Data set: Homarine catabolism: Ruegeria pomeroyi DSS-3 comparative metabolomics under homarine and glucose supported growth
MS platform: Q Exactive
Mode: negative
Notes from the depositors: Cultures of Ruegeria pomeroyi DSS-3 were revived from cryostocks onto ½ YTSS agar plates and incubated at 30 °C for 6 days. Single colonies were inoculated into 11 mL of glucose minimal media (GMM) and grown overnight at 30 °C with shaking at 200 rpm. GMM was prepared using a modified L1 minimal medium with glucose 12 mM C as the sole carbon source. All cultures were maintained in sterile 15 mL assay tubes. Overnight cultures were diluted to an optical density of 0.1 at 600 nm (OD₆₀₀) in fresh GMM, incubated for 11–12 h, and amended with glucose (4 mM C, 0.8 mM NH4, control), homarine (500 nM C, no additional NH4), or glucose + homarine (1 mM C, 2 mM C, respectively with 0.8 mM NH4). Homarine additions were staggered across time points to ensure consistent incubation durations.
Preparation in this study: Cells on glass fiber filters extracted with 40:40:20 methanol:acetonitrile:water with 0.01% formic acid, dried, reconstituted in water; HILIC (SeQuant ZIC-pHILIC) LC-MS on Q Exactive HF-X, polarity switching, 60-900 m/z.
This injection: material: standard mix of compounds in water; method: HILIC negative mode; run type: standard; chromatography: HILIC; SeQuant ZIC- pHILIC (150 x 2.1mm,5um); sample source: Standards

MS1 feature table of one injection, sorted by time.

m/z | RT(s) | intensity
112.014 | 419 | 4.2e4
146.035 | 420 | 6.6e4
184.062 | 420 | 5.2e4
61.026 | 420 | 4.6e4
82.960 | 420 | 4.1e4
105.045 | 421 | 2.4e5
147.067 | 421 | 1.4e5
175.062 | 421 | 1.1e5
90.009 | 421 | 8.6e4
119.060 | 421 | 5.9e4
89.013 | 421 | 5.5e4
225.089 | 421 | 4.5e4
214.081 | 422 | 1.3e5
202.073 | 422 | 5.6e4
72.008 | 422 | 5.1e4
200.094 | 422 | 3.5e4
410.837 | 423 | 8.1e4
150.039 | 424 | 8.4e4
126.030 | 424 | 4.2e4
128.009 | 424 | 4.1e4
176.904 | 424 | 4.0e4
330.861 | 425 | 4.2e5
408.839 | 425 | 7.0e4
281.249 | 425 | 6.2e4
167.851 | 425 | 5.8e4
253.884 | 426 | 7.6e4
282.982 | 426 | 5.4e4
180.841 | 426 | 4.0e4
182.824 | 426 | 3.9e4
332.859 | 427 | 3.7e5
169.849 | 427 | 7.1e4
117.091 | 427 | 5.9e4
133.040 | 427 | 5.0e4
82.960 | 427 | 4.0e4
142.916 | 428 | 3.7e5
214.080 | 428 | 1.2e5
301.683 | 428 | 1.1e5
255.881 | 428 | 9.0e4
204.088 | 428 | 7.9e4
222.764 | 428 | 6.8e4
107.037 | 428 | 5.3e4
210.078 | 428 | 5.2e4
72.992 | 428 | 3.5e4
140.918 | 429 | 3.6e5
303.681 | 429 | 1.2e5
141.000 | 429 | 9.6e4
116.024 | 429 | 8.2e4
174.906 | 429 | 4.4e4
145.051 | 430 | 3.1e5
134.035 | 430 | 2.1e5
130.040 | 430 | 2.1e5
131.035 | 430 | 1.8e5
171.067 | 430 | 1.7e5
157.051 | 430 | 1.6e5
198.078 | 430 | 8.5e4
190.073 | 430 | 5.7e4
173.046 | 430 | 5.5e4
256.879 | 430 | 5.4e4
331.861 | 430 | 5.2e4
161.046 | 430 | 4.6e4
174.078 | 430 | 4.4e4
95.984 | 430 | 3.8e4
185.082 | 430 | 3.7e4
216.089 | 430 | 3.6e4
92.024 | 431 | 3.8e5
110.035 | 431 | 2.4e5
150.066 | 431 | 1.8e5
118.040 | 431 | 1.7e5
186.078 | 431 | 1.6e5
122.035 | 431 | 1.5e5
66.009 | 431 | 1.4e5
118.941 | 431 | 1.0e5
108.019 | 431 | 1.0e5
134.071 | 431 | 8.5e4
67.029 | 431 | 8.1e4
152.046 | 431 | 7.0e4
162.078 | 431 | 6.9e4
226.873 | 431 | 6.0e4
84.019 | 431 | 5.8e4
178.843 | 431 | 5.0e4
110.043 | 431 | 4.8e4
98.035 | 431 | 4.7e4
211.912 | 432 | 4.2e4
261.975 | 432 | 3.8e4
152.001 | 434 | 2.3e5
305.679 | 434 | 6.9e4
61.026 | 434 | 4.8e4
61.017 | 434 | 3.0e5
116.047 | 434 | 2.1e5
214.080 | 434 | 1.2e5
115.003 | 434 | 4.9e4
311.169 | 434 | 4.8e4
128.009 | 434 | 3.9e4
124.970 | 435 | 6.3e4
94.931 | 435 | 4.1e4
97.947 | 435 | 4.0e4
168.033 | 436 | 3.1e5
349.111 | 436 | 4.5e4
427.106 | 437 | 5.5e4
107.037 | 437 | 4.7e4
290.096 | 437 | 3.6e4
112.014 | 437 | 3.3e4
79.956 | 438 | 7.1e4
356.015 | 438 | 7.0e4
188.092 | 438 | 7.0e4
118.941 | 439 | 1.9e5
228.054 | 439 | 1.2e5
97.065 | 439 | 1.1e5
256.086 | 439 | 3.9e4
165.077 | 439 | 3.7e4
76.011 | 439 | 3.5e4
278.037 | 441 | 4.8e4
61.017 | 443 | 1.8e5
61.036 | 443 | 8.6e4
320.092 | 444 | 3.3e4
146.035 | 445 | 4.3e4
71.013 | 446 | 4.7e4
202.073 | 446 | 4.3e4
123.962 | 446 | 3.5e4
141.055 | 447 | 9.4e4
138.032 | 447 | 5.2e4
325.184 | 447 | 4.0e4
159.017 | 447 | 3.6e4
61.017 | 448 | 7.8e4
187.061 | 448 | 6.3e4
84.027 | 448 | 5.2e4
311.169 | 448 | 4.4e4
83.013 | 448 | 4.3e4
116.024 | 448 | 4.1e4
152.046 | 448 | 4.0e4
133.040 | 448 | 3.5e4
312.899 | 448 | 3.5e4
128.009 | 448 | 3.2e4
359.011 | 449 | 5.6e4
137.986 | 449 | 4.0e4
78.973 | 449 | 3.3e4
94.042 | 450 | 3.8e4
114.935 | 450 | 3.5e4
311.001 | 451 | 4.5e4
61.005 | 451 | 3.7e4
123.019 | 451 | 4.1e4
185.045 | 452 | 1.3e5
99.925 | 453 | 3.4e4
127.050 | 454 | 4.9e4
162.078 | 454 | 4.6e4
157.011 | 454 | 4.4e4
123.918 | 454 | 3.5e4
264.109 | 455 | 2.5e5
139.039 | 455 | 5.2e4
238.990 | 456 | 6.0e4
187.097 | 456 | 3.6e4
146.024 | 457 | 3.7e4
72.008 | 458 | 5.7e4
134.071 | 458 | 5.7e4
83.013 | 458 | 5.6e4
88.987 | 458 | 4.7e4
129.029 | 458 | 3.8e4
176.989 | 459 | 1.3e5
76.011 | 459 | 4.7e4
210.078 | 459 | 3.1e4
61.016 | 460 | 1.8e5
87.019 | 460 | 4.0e4
292.192 | 461 | 4.7e4
129.055 | 461 | 3.5e4
72.992 | 462 | 3.2e4
325.184 | 463 | 5.2e4
94.029 | 463 | 4.1e4
214.081 | 464 | 1.2e5
202.108 | 464 | 7.1e4
135.067 | 464 | 6.7e4
164.034 | 464 | 6.6e4
69.008 | 464 | 4.6e4
411.090 | 464 | 3.9e4
123.919 | 464 | 3.8e4
170.996 | 465 | 1.1e5
116.034 | 465 | 5.5e4
351.056 | 465 | 4.2e4
470.189 | 466 | 1.1e5
478.161 | 466 | 5.2e4
99.925 | 466 | 5.1e4
319.103 | 466 | 4.1e4
61.017 | 467 | 2.6e5
158.118 | 467 | 6.0e4
273.098 | 468 | 8.2e4
557.136 | 468 | 3.2e4
535.154 | 468 | 1.0e5
269.079 | 468 | 6.8e4
168.049 | 468 | 6.8e4
136.034 | 468 | 5.9e4
441.039 | 468 | 5.4e4
268.070 | 469 | 6.1e4
137.986 | 469 | 3.9e4
103.027 | 469 | 3.7e4
289.055 | 470 | 1.0e5
115.006 | 470 | 6.0e4
90.970 | 470 | 4.6e4
330.069 | 471 | 1.1e5
133.040 | 471 | 4.1e4
350.861 | 471 | 3.4e4
112.014 | 471 | 3.2e4
